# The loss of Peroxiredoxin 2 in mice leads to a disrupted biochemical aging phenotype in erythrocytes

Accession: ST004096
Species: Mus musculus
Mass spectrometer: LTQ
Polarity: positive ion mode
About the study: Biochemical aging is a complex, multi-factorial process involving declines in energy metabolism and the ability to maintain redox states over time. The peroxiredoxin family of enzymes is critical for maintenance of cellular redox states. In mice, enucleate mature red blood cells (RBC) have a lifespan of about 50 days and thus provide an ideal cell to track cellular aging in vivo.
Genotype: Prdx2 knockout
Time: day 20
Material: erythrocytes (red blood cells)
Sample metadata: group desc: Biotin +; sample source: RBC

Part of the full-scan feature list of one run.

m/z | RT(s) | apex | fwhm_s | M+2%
429.3 | 165 | 8.1e3 | 3 | -
439.3 | 165 | 8.0e3 | 3 | -
332.0 | 165 | 7.9e3 | 8 | -
387.6 | 165 | 7.8e3 | 3 | -
348.0 | 165 | 7.0e3 | 3 | -
414.0 | 165 | 6.3e3 | 3 | -
366.8 | 165 | 5.8e3 | 3 | -
262.1 | 166 | 9.5e3 | 13 | -
335.1 | 166 | 9.1e3 | 3 | -
591.8 | 166 | 8.5e3 | 2 | -
445.3 | 166 | 7.1e3 | 2 | -
398.1 | 166 | 1.0e4 | 2 | -
310.1 | 166 | 7.8e3 | 3 | -
408.3 | 166 | 6.6e3 | 4 | -
487.1 | 166 | 6.3e3 | 2 | -
233.1 | 166 | 1.2e4 | 11 | -
411.4 | 167 | 3.7e4 | 4 | -
272.1 | 167 | 2.3e4 | 3 | -
290.1 | 167 | 6.7e3 | 2 | -
430.2 | 168 | 5.3e4 | 2 | 7
193.2 | 168 | 1.5e4 | 24 | -
304.1 | 168 | 1.1e4 | 12 | -
328.2 | 168 | 7.3e3 | 3 | -
458.9 | 168 | 1.1e4 | 2 | 15
810.9 | 168 | 1.0e4 | 10 | -
252.1 | 168 | 2.3e4 | 2 | -
257.1 | 168 | 2.2e4 | 2 | -
281.1 | 168 | 6.2e3 | 7 | -
270.1 | 169 | 1.4e4 | 3 | -
221.1 | 169 | 1.0e4 | 9 | -
318.1 | 169 | 8.8e3 | 3 | -
319.2 | 169 | 6.1e3 | 3 | -
340.2 | 169 | 1.7e4 | 2 | -
547.1 | 169 | 1.4e4 | 2 | -
339.2 | 169 | 1.1e4 | 2 | -
413.0 | 169 | 9.5e3 | 12 | -
408.6 | 169 | 9.0e3 | 8 | -
560.2 | 169 | 8.1e3 | 2 | -
500.0 | 170 | 1.1e4 | 3 | -
119.1 | 170 | 1.0e4 | 12 | -
